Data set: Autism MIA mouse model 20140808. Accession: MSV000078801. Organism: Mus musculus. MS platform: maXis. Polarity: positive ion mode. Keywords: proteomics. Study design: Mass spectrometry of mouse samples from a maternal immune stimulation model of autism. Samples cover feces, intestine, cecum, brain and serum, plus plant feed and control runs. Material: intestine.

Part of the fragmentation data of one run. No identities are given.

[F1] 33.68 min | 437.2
84.4; 462
91.6; 403
99.0; 537
209.0; 378
235.1; 302
256.1; 378
257.1; 386
271.6; 319
272.7; 462
273.2; 294
274.7; 294
281.7; 462
282.2; 437
289.7; 386
290.2; 369
323.2; 462
329.6; 353
339.2; 294
339.2; 344
342.4; 319
346.6; 336
361.3; 344
367.2; 319
373.7; 302
380.8; 302
384.9; 311
386.6; 411
392.8; 386
394.1; 319
403.3; 420
404.5; 336
419.3; 361
419.4; 311
435.7; 311
437.2; 999
437.3; 378

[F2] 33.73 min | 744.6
67.3; 412
82.1; 320
123.1; 351
130.0; 412
158.0; 564
168.5; 336
203.1; 351
221.1; 389
240.1; 564
280.6; 359
280.7; 389
281.2; 541
281.7; 336
310.3; 313
324.2; 351
330.1; 328
339.3; 359
340.2; 366
341.3; 336
459.2; 366
463.2; 328
463.2; 336
464.1; 328
485.3; 534
544.3; 816
578.8; 320
593.2; 473
603.5; 999
604.5; 633
605.6; 420
606.5; 328
624.7; 427
696.3; 519
741.1; 366
742.3; 320
744.6; 732

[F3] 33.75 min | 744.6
104.1; 344
134.1; 311
148.5; 344
153.1; 240
165.9; 272
186.1; 285
241.1; 272
250.2; 234
262.2; 260
271.7; 260
281.2; 324
282.7; 246
289.7; 260
306.3; 285
320.1; 357
339.2; 324
380.8; 363
381.2; 357
454.9; 318
464.2; 240
492.8; 240
525.2; 279
541.3; 519
544.3; 993
603.5; 999
604.5; 402
605.5; 272
605.6; 363
606.6; 253
611.2; 285
612.3; 415
667.2; 272
741.4; 260
741.7; 474
741.8; 292
742.3; 266

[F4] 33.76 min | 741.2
104.1; 547
113.1; 602
138.5; 493
157.5; 794
263.2; 602
271.7; 506
280.7; 588
281.2; 807
289.7; 588
301.2; 657
320.7; 671
339.2; 465
339.5; 465
447.3; 630
485.3; 931
525.2; 753
533.8; 657
542.3; 684
544.3; 547
545.3; 780
557.4; 479
603.5; 725
604.5; 999
635.3; 739
648.7; 671
691.2; 561
692.3; 561
693.3; 520
714.5; 657
716.9; 493
737.4; 493
737.5; 479
740.8; 630
741.2; 657
741.4; 588
741.5; 602

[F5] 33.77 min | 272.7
46.0; 163
56.5; 41
71.4; 224
101.0; 292
130.5; 319
140.5; 360
141.0; 258
142.0; 401
149.5; 346
150.6; 455
155.1; 217
158.2; 224
158.6; 999
170.8; 265
171.1; 217
180.0; 204
180.4; 82
184.1; 238
192.6; 340
193.0; 374
195.6; 374
198.9; 204
205.1; 163
222.2; 346
224.0; 313
231.0; 313
239.2; 122
240.0; 177
240.1; 177
243.1; 258
258.6; 394
265.3; 136
270.2; 367
272.6; 95
272.9; 109
273.1; 258

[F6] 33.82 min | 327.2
76.6; 258
91.7; 408
94.3; 276
118.9; 258
122.1; 358
125.0; 358
135.0; 339
135.9; 270
136.9; 295
138.5; 383
148.9; 264
158.0; 302
181.1; 283
184.1; 320
217.3; 346
233.0; 258
240.9; 339
251.6; 377
261.9; 371
268.6; 302
274.6; 308
275.1; 264
279.4; 434
280.7; 848
281.2; 308
281.7; 264
282.6; 352
289.7; 484
290.2; 502
290.7; 333
293.1; 710
298.1; 276
298.7; 352
321.2; 434
322.2; 276
327.2; 999

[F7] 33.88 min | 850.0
110.1; 367
120.1; 422
184.1; 321
284.9; 440
300.9; 348
332.9; 458
343.0; 348
378.2; 614
388.9; 321
441.2; 385
458.2; 247
482.3; 422
544.4; 293
554.5; 358
573.2; 330
667.4; 422
676.3; 339
688.8; 266
724.7; 412
746.6; 449
758.7; 578
761.5; 275
764.7; 321
769.8; 321
808.0; 605
808.0; 999
809.0; 412
809.1; 522
810.0; 257
815.1; 266
818.2; 458
846.6; 302
848.5; 284
850.0; 284
850.2; 284
850.4; 302

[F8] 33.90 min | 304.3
89.0; 208
89.0; 92
97.1; 159
148.5; 212
157.1; 97
158.6; 280
168.5; 58
174.0; 121
175.1; 261
182.0; 280
185.5; 208
189.6; 217
190.9; 208
201.0; 159
204.1; 179
212.3; 169
226.0; 29
238.6; 299
265.9; 217
268.9; 232
270.9; 270
280.1; 159
280.6; 164
281.2; 227
281.7; 285
285.0; 154
286.1; 154
295.6; 188
295.6; 101
296.9; 97
298.5; 159
304.2; 159
304.3; 999

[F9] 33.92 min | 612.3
138.1; 923
147.0; 545
158.1; 560
165.1; 999
180.0; 711
239.1; 711
280.7; 515
294.1; 575
326.3; 772
339.3; 666
374.2; 530
386.9; 515
396.3; 620
402.1; 878
418.9; 605
425.3; 636
433.8; 833
455.8; 590
467.8; 787
479.0; 651
485.2; 605
486.3; 575
488.2; 939
506.4; 711
529.3; 863
538.2; 605
544.3; 545
546.4; 666
547.3; 772
550.4; 515
558.3; 560
558.3; 681
559.3; 908
573.2; 575
608.3; 560
610.4; 757

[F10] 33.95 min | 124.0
51.0; 145
68.1; 372
107.1; 372
121.1; 227
122.1; 999

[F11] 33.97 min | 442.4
141.1; 345
165.1; 431
201.1; 331
229.2; 208
247.1; 122
262.1; 439
268.6; 359
270.3; 359
280.7; 402
296.6; 359
299.3; 323
300.3; 251
301.3; 309
301.8; 172
313.2; 237
357.1; 302
359.3; 266
371.2; 230
378.2; 165
395.8; 331
395.8; 187
395.9; 288
397.3; 108
398.3; 172
399.3; 352
400.7; 309
404.8; 280
418.3; 230
424.4; 208
429.9; 367
440.2; 316
440.3; 180
442.2; 251
442.3; 230
442.4; 194
442.4; 999

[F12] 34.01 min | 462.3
136.9; 353
240.1; 241
242.0; 319
260.0; 388
267.3; 353
270.9; 241
273.9; 500
309.0; 310
313.2; 405
316.9; 456
321.2; 465
337.1; 267
338.9; 370
339.2; 689
340.2; 465
348.5; 284
362.2; 301
365.2; 267
366.9; 327
372.8; 250
384.1; 327
392.2; 224
393.2; 293
398.2; 276
401.2; 284
418.2; 327
419.3; 301
420.4; 276
434.8; 250
444.7; 379
459.7; 439
460.2; 301
460.3; 319
460.4; 310
460.7; 362
462.3; 999

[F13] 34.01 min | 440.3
75.1; 425
105.2; 366
127.8; 383
163.2; 266
195.8; 225
196.0; 291
222.9; 316
252.3; 400
253.2; 358
253.6; 433
264.3; 383
276.6; 291
282.3; 608
299.3; 341
300.2; 416
319.0; 250
329.1; 316
347.0; 266
371.2; 308
377.7; 225
377.8; 258
392.2; 333
397.3; 999
398.3; 358
401.1; 241
417.1; 383
417.8; 300
419.2; 233
419.3; 433
421.3; 325
423.3; 366
434.6; 433
438.3; 225
440.2; 258
440.3; 366
440.4; 266

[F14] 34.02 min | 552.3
96.1; 749
164.0; 631
178.7; 837
185.1; 691
199.1; 720
252.9; 514
270.3; 617
291.2; 485
350.9; 602
403.2; 470
412.3; 631
423.2; 735
425.3; 470
430.3; 617
471.3; 661
475.3; 470
477.2; 529
479.7; 764
497.5; 543
500.1; 661
500.2; 852
506.4; 735
508.7; 602
512.5; 529
526.2; 485
527.0; 617
527.3; 500
534.3; 558
537.5; 529
545.5; 485
549.3; 529
550.3; 705
550.5; 691
550.6; 999
550.7; 543
552.3; 925

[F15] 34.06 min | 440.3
149.5; 284
157.3; 230
186.2; 236
222.8; 160
233.6; 219
245.8; 242
264.3; 272
267.2; 136
296.9; 171
300.3; 225
318.2; 225
323.2; 272
324.9; 189
334.4; 272
354.9; 213
365.2; 225
373.2; 118
379.8; 301
380.4; 219
383.6; 230
387.6; 130
394.2; 290
396.8; 189
397.3; 544
398.3; 207
413.8; 337
415.8; 171
418.7; 183
422.3; 426
422.4; 236
423.3; 207
430.3; 266
438.3; 201
438.4; 230
438.7; 160
440.3; 999

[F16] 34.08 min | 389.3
49.0; 342
84.3; 237
108.1; 508
109.1; 491
129.0; 140
136.9; 324
137.0; 149
144.0; 421
148.9; 386
149.0; 456
167.0; 140
184.1; 307
201.1; 395
223.2; 272
229.0; 333
259.1; 342
259.6; 491
268.6; 999
288.5; 219
292.1; 263
296.1; 272
300.6; 79
303.7; 430
305.9; 210
315.2; 140
321.2; 342
350.3; 587
366.8; 307
370.4; 175
371.2; 324
387.2; 412

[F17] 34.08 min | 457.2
117.0; 723
162.5; 844
184.1; 465
189.2; 671
255.6; 655
260.1; 982
289.6; 413
290.0; 551
291.6; 241
292.2; 327
318.6; 999
327.2; 568
337.2; 396
362.2; 396
364.2; 448
368.1; 775
376.9; 999
379.1; 810
386.8; 689
386.9; 620
389.3; 586
414.3; 792
415.1; 671
433.2; 517
439.4; 620
440.3; 396
455.2; 586
455.3; 637
455.3; 655
457.2; 741
457.3; 758
457.3; 551
457.4; 568

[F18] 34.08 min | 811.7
137.3; 224
147.0; 219
184.1; 999
185.1; 256
203.0; 198
242.7; 246
264.9; 262
280.7; 299
358.8; 240
445.6; 315
463.2; 251
476.2; 171
491.3; 235
502.3; 192
502.3; 208
504.4; 203
544.3; 219
568.8; 192
605.5; 176
627.6; 171
629.6; 214
673.5; 176
683.4; 171
684.4; 176
728.9; 278
756.9; 224
760.4; 214
766.7; 171
775.2; 187
775.7; 192
777.3; 203
790.5; 198
794.7; 171
809.5; 171
809.6; 187
811.7; 278

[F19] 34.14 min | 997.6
69.2; 73
87.2; 59
104.1; 77
183.7; 96
184.1; 221
213.2; 57
244.3; 84
339.3; 117
378.3; 80
459.3; 64
461.5; 85
462.3; 68
463.2; 94
477.3; 85
480.3; 63
490.6; 70
502.3; 82
502.7; 80
504.3; 85
505.1; 77
514.3; 77
522.4; 999
522.7; 61
523.4; 325
524.3; 61
525.3; 92
530.1; 71
574.3; 84
615.9; 104
675.7; 71
821.2; 59
893.5; 59
956.0; 63
995.6; 63
997.4; 59
997.6; 125

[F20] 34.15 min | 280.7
111.0; 168
116.3; 178
118.9; 260
120.5; 188
129.5; 185
131.0; 315
136.1; 171
136.9; 999
138.5; 510
149.5; 168
151.8; 168
154.9; 311
157.5; 192
158.0; 195
166.5; 178
173.0; 270
173.0; 168
177.0; 192
181.0; 335
181.0; 181
184.1; 329
193.0; 253
199.0; 243
211.0; 482
229.0; 250
240.0; 195
259.6; 476
260.1; 195
261.2; 185
267.1; 181
268.1; 209
268.6; 513
269.1; 315
269.7; 195
271.6; 185
280.7; 654

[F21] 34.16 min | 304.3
91.1; 293
129.5; 319
135.9; 275
136.9; 256
138.3; 269
138.5; 350
154.9; 187
158.5; 400
162.1; 225
169.1; 231
181.0; 275
181.6; 237
189.0; 200
193.0; 287
211.0; 200
212.2; 225
218.2; 187
239.2; 287
263.9; 194
265.3; 219
267.2; 275
269.5; 312
269.9; 237
271.6; 287
272.3; 206
280.7; 293
281.2; 250
281.7; 250
281.7; 312
281.9; 250
282.2; 225
290.2; 194
291.6; 275
299.9; 325
302.0; 244
304.3; 999

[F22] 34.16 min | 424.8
112.3; 344
120.8; 456
135.1; 422
136.9; 344
137.0; 336
154.5; 293
162.0; 413
163.1; 422
186.0; 336
193.0; 319
219.1; 482
259.5; 344
259.6; 956
260.1; 396
260.9; 310
263.0; 379
264.0; 456
264.4; 473
268.6; 999
269.1; 964
269.6; 439
280.6; 361
281.6; 422
283.2; 439
288.9; 301
289.7; 749
347.6; 422
374.4; 301
379.3; 508
380.3; 422
396.1; 319
401.8; 628
407.2; 319
417.1; 319
422.1; 301
424.8; 353

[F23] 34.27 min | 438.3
82.3; 188
99.0; 360
126.1; 344
135.1; 377
155.0; 311
174.1; 262
193.0; 262
204.9; 279
211.0; 311
223.0; 328
265.3; 287
266.3; 442
267.3; 295
268.1; 164
268.6; 385
271.2; 336
271.8; 254
280.6; 156
281.7; 401
284.0; 262
293.2; 287
331.3; 279
335.6; 434
349.2; 344
367.2; 287
372.2; 328
372.7; 319
388.6; 344
389.1; 287
400.8; 221
419.3; 262
420.3; 246
421.3; 344
426.6; 319
434.2; 262
438.3; 999

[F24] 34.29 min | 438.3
62.5; 355
112.5; 297
117.0; 289
117.4; 305
124.9; 339
136.9; 611
149.6; 454
154.9; 429
155.0; 694
172.9; 363
180.1; 289
184.1; 380
206.0; 339
211.0; 305
233.2; 454
246.2; 339
260.9; 330
266.3; 826
267.3; 471
267.3; 429
282.9; 314
284.3; 462
284.3; 322
285.3; 322
299.8; 405
378.2; 380
379.6; 339
389.2; 396
395.1; 396
429.8; 347
435.2; 438
435.8; 314
436.1; 355
436.2; 305
438.2; 281
438.3; 999

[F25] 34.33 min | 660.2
124.9; 385
168.0; 318
210.1; 355
237.9; 266
287.0; 289
321.3; 289
345.5; 296
361.3; 311
365.1; 407
389.6; 392
391.3; 274
421.2; 259
463.2; 370
464.2; 259
478.3; 333
485.3; 289
485.4; 326
499.3; 318
504.3; 363
520.8; 266
520.8; 370
521.3; 266
522.4; 340
524.3; 999
529.7; 363
536.2; 266
544.3; 570
546.3; 266
589.3; 355
589.5; 259
592.2; 266
592.7; 429
595.7; 429
609.8; 340
617.2; 289
654.4; 326

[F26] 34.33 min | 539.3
71.2; 646
104.1; 776
105.1; 576
112.1; 552
141.1; 540
147.0; 611
166.5; 740
181.0; 681
184.1; 635
217.0; 540
222.0; 599
269.2; 623
281.2; 588
312.5; 552
323.0; 599
327.2; 552
339.5; 564
340.3; 517
357.2; 505
357.3; 576
367.9; 611
370.7; 623
389.6; 588
401.2; 505
413.8; 717
457.2; 529
461.9; 576
485.3; 999
498.5; 635
499.0; 905
499.5; 540
506.2; 635
507.5; 893
510.0; 540
511.3; 646
539.3; 517

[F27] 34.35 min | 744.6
54.2; 339
104.1; 333
123.1; 245
202.1; 295
203.0; 314
214.2; 264
236.2; 239
257.7; 239
263.2; 264
267.3; 314
289.7; 295
290.2; 314
313.2; 295
337.3; 239
339.3; 521
375.0; 402
415.3; 239
457.2; 239
459.3; 358
480.3; 289
485.3; 440
505.4; 239
526.3; 276
544.3; 710
544.4; 710
589.8; 339
593.2; 258
603.5; 999
605.5; 515
606.6; 245
646.6; 270
652.0; 302
680.3; 258
686.9; 270
741.1; 245
744.6; 609

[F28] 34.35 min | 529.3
104.1; 435
148.1; 481
161.0; 416
184.1; 999
254.3; 462
268.8; 314
283.3; 435
290.2; 555
331.2; 342
333.2; 259
337.2; 389
370.2; 314
375.1; 601
401.9; 314
448.8; 361
465.8; 416
472.6; 500
479.7; 370
480.3; 370
485.3; 250
485.7; 296
496.2; 379
498.5; 462
500.8; 416
508.4; 250
508.8; 361
518.3; 278
522.4; 611
523.3; 278
523.4; 250
524.8; 601
525.9; 250
526.3; 259
527.2; 287
527.3; 389
529.4; 462

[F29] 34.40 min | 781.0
58.6; 445
70.7; 354
86.7; 663
87.1; 445
90.4; 400
109.1; 345
217.2; 454
330.9; 390
446.1; 390
458.3; 363
480.1; 409
482.4; 345
485.3; 536
487.3; 345
504.3; 345
508.8; 427
521.4; 390
522.4; 936
522.4; 545
522.5; 390
523.4; 409
523.5; 409
524.5; 454
541.8; 463
544.3; 999
545.3; 536
566.2; 409
644.7; 372
670.2; 363
684.3; 363
688.2; 372
737.2; 409
759.4; 363
779.0; 327
779.5; 400
780.8; 400

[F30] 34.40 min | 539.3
65.5; 308
104.1; 493
125.0; 260
135.0; 253
135.1; 376
141.1; 274
147.0; 370
238.7; 260
283.1; 370
288.6; 301
295.2; 459
306.5; 267
321.2; 356
327.3; 301
339.3; 287
339.9; 287
341.0; 267
404.0; 280
451.6; 308
463.2; 260
476.2; 280
477.2; 308
485.3; 862
492.2; 260
498.5; 999
501.2; 410
501.5; 329
502.3; 376
504.4; 274
507.5; 376
510.0; 383
510.0; 349
510.5; 329
511.8; 287
520.6; 322
522.4; 280

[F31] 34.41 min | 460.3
86.5; 186
118.2; 118
121.0; 122
137.0; 144
138.5; 176
151.9; 128
177.0; 154
177.1; 138
183.0; 118
202.5; 160
212.5; 115
215.2; 109
274.9; 166
283.2; 109
283.7; 160
284.6; 179
306.8; 234
315.7; 176
333.9; 144
341.2; 115
392.2; 115
397.2; 122
399.2; 227
403.2; 125
413.1; 112
417.2; 365
418.2; 464
418.8; 179
429.5; 109
436.8; 131
437.1; 131
440.2; 106
442.3; 138
451.2; 147
460.3; 999
460.3; 237

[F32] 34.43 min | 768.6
49.0; 324
104.1; 759
164.0; 435
176.1; 342
184.1; 389
256.5; 481
267.1; 518
299.1; 435
311.1; 342
341.3; 333
375.0; 314
399.2; 546
407.3; 305
424.9; 333
485.3; 361
486.2; 453
502.3; 333
506.2; 370
524.3; 444
540.2; 324
544.3; 759
545.3; 351
552.3; 426
561.2; 426
575.4; 296
585.5; 287
602.2; 314
620.0; 287
627.5; 999
671.5; 324
685.8; 305
719.9; 389
721.8; 287
731.9; 426
766.6; 333
768.5; 703

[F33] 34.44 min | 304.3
73.0; 233
91.1; 257
95.1; 203
97.7; 335
104.1; 287
110.7; 251
113.0; 257
118.9; 239
122.5; 269
126.0; 275
129.5; 221
137.0; 209
140.5; 239
151.0; 293
153.0; 293
159.5; 299
184.1; 257
187.0; 275
205.9; 161
211.0; 180
212.2; 239
212.6; 251
229.1; 245
237.7; 203
272.7; 287
281.6; 383
282.7; 275
284.0; 209
285.5; 263
286.9; 161
289.7; 502
290.2; 335
290.7; 317
290.9; 299
304.2; 311
304.3; 999

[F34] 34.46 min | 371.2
116.1; 342
117.5; 309
120.5; 282
123.1; 288
141.1; 268
184.1; 295
205.0; 302
221.2; 288
246.7; 302
264.3; 255
265.1; 335
265.2; 261
266.1; 248
269.1; 322
270.9; 295
272.8; 268
280.7; 261
287.1; 543
287.7; 302
289.7; 335
292.6; 349
299.1; 261
299.2; 295
300.1; 999
314.1; 302
317.6; 382
320.9; 282
326.1; 329
339.2; 335
343.1; 389
344.1; 302
351.3; 268
369.2; 261
369.3; 275
371.2; 436
371.2; 309

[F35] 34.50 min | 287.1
66.5; 272
109.0; 257
149.9; 301
153.0; 279
157.5; 294
158.0; 463
161.5; 235
164.1; 265
172.3; 272
181.0; 316
182.1; 434
184.1; 382
192.6; 419
211.4; 353
213.2; 323
219.1; 331
221.5; 456
225.1; 213
234.0; 220
240.1; 228
243.9; 257
245.6; 368
246.6; 338
256.1; 287
261.6; 397
266.2; 390
266.3; 220
267.1; 294
269.0; 272
270.0; 191
271.7; 360
280.7; 999
281.2; 823
285.1; 243
285.3; 228
285.3; 169

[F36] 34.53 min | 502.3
107.1; 495
121.0; 350
123.1; 546
133.1; 367
144.0; 410
166.5; 487
177.0; 307
195.0; 324
195.0; 384
339.2; 410
339.3; 324
359.9; 384
370.4; 504
371.7; 333
379.3; 333
389.8; 444
390.9; 615
391.4; 350
401.5; 478
418.1; 452
424.8; 410
438.9; 555
439.3; 410
441.2; 632
443.3; 393
456.2; 324
459.3; 683
459.3; 350
463.7; 367
473.7; 461
485.3; 393
494.4; 367
499.8; 359
499.9; 427
500.4; 367
502.3; 999

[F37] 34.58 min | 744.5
104.1; 181
123.1; 224
148.0; 205
151.0; 219
168.0; 190
184.1; 205
260.1; 290
265.2; 333
267.3; 214
268.3; 185
271.0; 238
280.7; 185
281.2; 247
285.1; 190
289.6; 219
313.3; 195
337.3; 181
341.3; 166
409.3; 276
471.3; 171
501.2; 185
517.8; 238
544.3; 195
544.3; 176
561.4; 205
595.4; 176
603.5; 999
604.5; 519
605.5; 271
607.5; 205
696.3; 214
700.2; 181
711.1; 266
716.0; 219
740.5; 200
744.6; 485

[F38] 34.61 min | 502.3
104.1; 290
112.6; 282
130.1; 330
135.1; 266
195.0; 322
196.4; 443
220.0; 298
239.2; 370
240.9; 370
259.2; 427
285.5; 314
291.1; 379
299.1; 298
300.2; 443
338.3; 242
339.3; 314
365.3; 500
369.3; 314
392.3; 330
412.0; 274
420.8; 306
421.8; 379
421.9; 443
436.9; 346
441.2; 411
449.8; 314
459.2; 516
459.3; 322
459.6; 290
460.2; 774
479.3; 250
484.3; 234
499.4; 258
500.0; 427
500.3; 346
502.3; 999

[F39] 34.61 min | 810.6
126.5; 310
147.0; 968
147.1; 287
166.1; 263
184.1; 798
184.1; 380
189.1; 380
249.2; 302
253.2; 341
264.3; 263
317.2; 372
326.3; 302
346.2; 403
443.5; 341
483.2; 310
594.2; 287
602.7; 263
605.5; 287
605.6; 364
607.6; 318
624.3; 333
627.8; 318
652.2; 263
671.3; 256
724.6; 356
726.0; 356
745.4; 318
751.5; 287
763.6; 310
764.9; 325
806.5; 294
807.4; 263
807.9; 256
808.5; 294
810.4; 256
810.6; 999

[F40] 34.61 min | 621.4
229.1; 184
251.0; 175
262.3; 155
288.9; 130
316.1; 196
316.2; 167
345.0; 159
376.1; 139
406.2; 155
415.8; 167
427.2; 184
433.2; 155
435.7; 204
436.0; 179
450.6; 179
472.3; 192
499.4; 159
507.8; 179
525.8; 163
538.2; 130
543.4; 171
559.1; 122
578.3; 155
590.0; 212
592.1; 163
595.7; 179
600.3; 204
602.2; 236
617.9; 184
618.3; 139
618.5; 171
618.8; 143
619.1; 204
619.4; 135
619.4; 135
621.4; 999
